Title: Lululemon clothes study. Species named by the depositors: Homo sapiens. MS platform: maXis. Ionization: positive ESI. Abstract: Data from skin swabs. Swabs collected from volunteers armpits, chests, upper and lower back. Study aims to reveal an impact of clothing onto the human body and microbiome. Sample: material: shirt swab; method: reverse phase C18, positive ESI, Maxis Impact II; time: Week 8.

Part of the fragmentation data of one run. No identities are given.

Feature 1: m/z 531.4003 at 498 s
97.0999 43
99.0817 43
101.0972 162
102.1000 46
115.0757 280
115.1124 785
116.1154 86
117.0915 999
118.0925 82
135.1001 71
159.1405 55
173.1200 81
173.1530 650
174.1558 59
175.1334 529
176.1378 43
231.1984 73
233.1740 431
234.1783 71
291.2152 136
292.2196 45
349.2603 64

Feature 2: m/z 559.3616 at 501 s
115.1110 470
117.0906 269
157.1235 130
159.0616 180
159.1395 113
166.9635 122
172.8690 130
173.1510 642
175.1322 424
207.9943 126
231.0332 122
247.0489 512
251.0622 143
253.0658 160
291.1054 126
405.1792 130
408.2718 130
423.1902 201
465.3376 118
480.4163 118
556.3914 118
559.3570 999

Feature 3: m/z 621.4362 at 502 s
81.0323 305
99.0805 999
101.0975 275
115.0760 389
116.0780 313
117.0893 427
157.1206 869
158.1230 236
175.1329 595
199.1695 297
233.1782 404
234.1740 275
235.0983 259
298.3430 252
371.2375 442
435.2371 305
470.3295 275
483.3634 252
487.3181 320
548.3138 275
553.3780 351
573.3790 275

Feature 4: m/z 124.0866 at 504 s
97.9609 134
124.0872 999

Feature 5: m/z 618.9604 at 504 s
81.0443 201
99.0816 371
101.0949 314
115.0755 207
117.0891 679
150.1024 195
157.0966 195
157.1218 999
159.9802 195
173.1184 220
175.1318 722
206.1781 251
215.1658 502
217.1799 189
233.1774 327
251.1947 195
262.7149 251
273.2135 276
291.2165 201
331.2928 201
596.8923 214
601.3838 195

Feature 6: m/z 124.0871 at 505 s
123.0910 148
123.9638 104
124.0348 165
124.0658 148
124.0864 999

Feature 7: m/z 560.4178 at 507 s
81.0359 90
101.0928 157
115.0763 107
115.1119 529
117.0280 77
117.0913 999
117.1530 83
133.0854 77
157.1259 151
159.1358 245
173.1082 83
173.1545 743
175.1330 807
176.1380 135
232.1968 81
233.1730 542
251.1890 162
291.2167 168
292.2237 127
349.2599 118
463.3931 101
505.3407 79

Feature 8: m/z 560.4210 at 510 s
99.0808 79
101.0959 106
102.1009 31
115.0759 112
115.1121 710
116.1148 47
117.0917 999
118.0951 88
173.1167 40
173.1540 566
174.1556 68
175.1333 613
175.1634 26
176.1376 92
231.1962 63
233.1751 369
234.1764 59
291.2186 131
309.2259 35
349.2585 75
367.2687 30
523.3758 33

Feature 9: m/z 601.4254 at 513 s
101.0995 223
115.1111 999
115.9512 272
117.0899 256
173.1551 677
174.1596 495
175.1206 231
184.8904 231
214.1568 281
233.1759 289
249.0364 314
251.0605 289
268.0735 239
272.2009 281
310.0999 231
365.1551 223
372.2408 256
487.3324 272
588.8795 388
589.3868 339
589.9094 305
591.3710 314

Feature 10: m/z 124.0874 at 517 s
84.0219 90
124.0861 999

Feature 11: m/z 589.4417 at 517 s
87.0441 80
97.0933 76
101.0962 261
115.0751 199
115.1117 770
116.1142 169
117.0911 999
118.0899 94
166.1284 80
173.1534 860
174.1556 88
175.1324 592
176.1377 122
233.1740 455
234.1774 100
251.1857 78
263.1955 78
291.2173 100
349.2608 126
367.2668 197
483.3470 104
587.5445 130

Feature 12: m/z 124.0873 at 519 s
123.0874 196
124.0481 80
124.0882 999

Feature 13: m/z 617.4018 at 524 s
99.0795 284
108.0845 293
115.1126 788
117.0736 266
117.0911 852
118.0941 275
173.1529 999
175.1340 312
191.1548 257
231.1988 403
235.1100 458
249.0663 467
305.0712 312
338.9518 275
349.2571 275
423.1896 348
432.0318 247
613.4326 458
613.9292 412
614.4310 550
615.8890 257
617.4076 449

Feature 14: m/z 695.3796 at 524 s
190.9044 54
241.2266 72
242.0686 59
314.0866 59
369.2966 74
372.0994 65
405.3284 68
408.4175 61
433.2787 77
601.7033 79
610.7646 65
611.3249 59
611.4209 999
611.9275 604
612.4264 300
617.4517 54
622.4031 65
636.3188 81
659.3251 54
668.8860 59
692.3584 63
692.9926 74

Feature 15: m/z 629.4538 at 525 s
81.0306 140
101.0969 168
115.1119 641
116.1164 110
117.0902 629
157.1226 110
173.1531 999
174.1569 227
175.1320 424
214.1549 251
231.1940 265
232.2021 94
233.1737 157
234.1715 98
243.1741 143
249.2049 98
289.2341 170
291.2161 111
292.2190 97
365.2874 97
371.2379 125
427.3054 97

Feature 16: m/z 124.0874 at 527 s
123.0978 124
124.0054 98
124.0342 230
124.0870 999
124.1251 128

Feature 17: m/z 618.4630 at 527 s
99.0813 109
101.0948 87
115.0749 126
115.1118 413
117.0912 999
118.0935 190
135.1054 61
173.1528 628
174.1541 94
175.1324 509
176.1352 81
176.2070 66
204.1115 61
231.1583 81
231.1962 165
233.1725 311
233.2594 79
291.1796 67
291.2145 220
349.2533 88
367.2746 61
407.2962 127

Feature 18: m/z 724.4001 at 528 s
117.0902 49
173.1488 34
175.1303 34
188.1181 35
190.9942 35
260.0699 41
282.2700 36
328.2133 36
371.2414 55
505.3487 31
603.4180 34
622.4120 31
630.4567 32
639.9297 42
640.4397 999
640.9423 659
641.3164 36
641.4409 268
641.9485 113
644.3939 51
717.1649 37
722.4277 55

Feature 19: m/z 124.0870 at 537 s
85.0363 113
124.0871 999

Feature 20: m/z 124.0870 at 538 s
123.0914 259
124.0362 266
124.0858 999
124.1409 32

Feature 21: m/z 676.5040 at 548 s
99.0816 61
101.0975 285
115.0755 189
115.1119 679
116.1170 111
117.0911 999
157.1239 85
159.1395 82
173.1185 84
173.1537 618
174.1566 93
175.1336 717
176.1362 78
203.1631 72
231.1626 64
231.1949 184
233.1743 364
234.1805 142
291.2146 172
349.2598 111
407.3021 87
408.3016 91

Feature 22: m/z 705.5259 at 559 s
101.0951 189
115.0743 130
115.1116 765
116.1170 133
117.0909 866
118.0953 103
157.1193 63
173.1531 999
174.1568 73
175.1335 615
191.1625 70
231.1559 97
231.1945 326
233.1752 378
234.1781 63
289.2405 84
291.2143 180
309.2186 88
349.2586 137
367.2711 69
407.3030 74
465.3446 99

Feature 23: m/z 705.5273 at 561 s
101.0952 109
115.0749 147
115.1121 588
116.1146 164
117.0920 989
118.0963 199
135.1008 89
173.1234 101
173.1537 999
174.1577 233
175.1338 811
176.1356 175
191.1684 101
215.1687 74
231.1945 150
233.1752 539
234.1795 145
291.2154 262
292.2212 106
349.2584 161
407.3019 246
483.3519 89

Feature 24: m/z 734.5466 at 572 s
101.0947 125
115.0743 204
115.1131 704
117.0910 918
118.0973 189
157.1259 89
158.8939 86
173.1547 999
174.1478 108
174.1655 237
175.1333 769
231.1969 244
233.1745 460
291.2173 592
309.2277 144
349.2650 244
368.2683 113
407.3054 151
465.3380 125
467.3476 96
542.4132 105
657.4965 115

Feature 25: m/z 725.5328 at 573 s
101.0949 602
115.1093 602
159.1425 444
173.1545 698
175.1287 714
231.2035 460
271.1482 444
272.1985 619
359.2498 539
485.3630 476
561.3695 555
583.8374 444
601.4354 444
640.9296 428
659.4230 523
687.4266 650
714.2817 460
716.5029 444
717.0148 999
722.5446 904
723.0667 476
723.8353 571

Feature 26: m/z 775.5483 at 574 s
76.0778 179
97.0966 197
115.1128 999
117.0953 185
125.0886 173
145.9688 179
173.1234 197
173.1527 789
174.1521 247
231.1944 487
233.1731 253
272.2018 204
289.2402 179
301.7207 197
330.2352 216
353.0353 216
487.3349 185
498.3476 197
599.3663 197
735.4707 179
743.0621 228
764.5054 204

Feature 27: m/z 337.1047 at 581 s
151.0945 135
190.8989 175
215.7867 34
294.9751 130
317.1329 90
318.2475 141
335.1851 90
337.1041 999

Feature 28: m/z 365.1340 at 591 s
80.9527 100
158.9664 200
198.8661 200
216.9142 109
243.0983 173
300.1759 145
365.1379 999

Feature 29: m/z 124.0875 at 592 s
84.0675 90
124.0871 999

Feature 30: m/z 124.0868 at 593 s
104.9522 48
124.0869 999

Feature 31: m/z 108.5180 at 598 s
96.0112 666
98.0106 999
98.9248 642
100.0115 975
102.0168 333

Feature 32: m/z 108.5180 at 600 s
86.0049 490
87.0070 636
88.0242 799
89.9478 545
90.9486 926
96.0132 509
97.0129 599
98.0135 999
99.0138 636
100.0571 254
101.0156 472
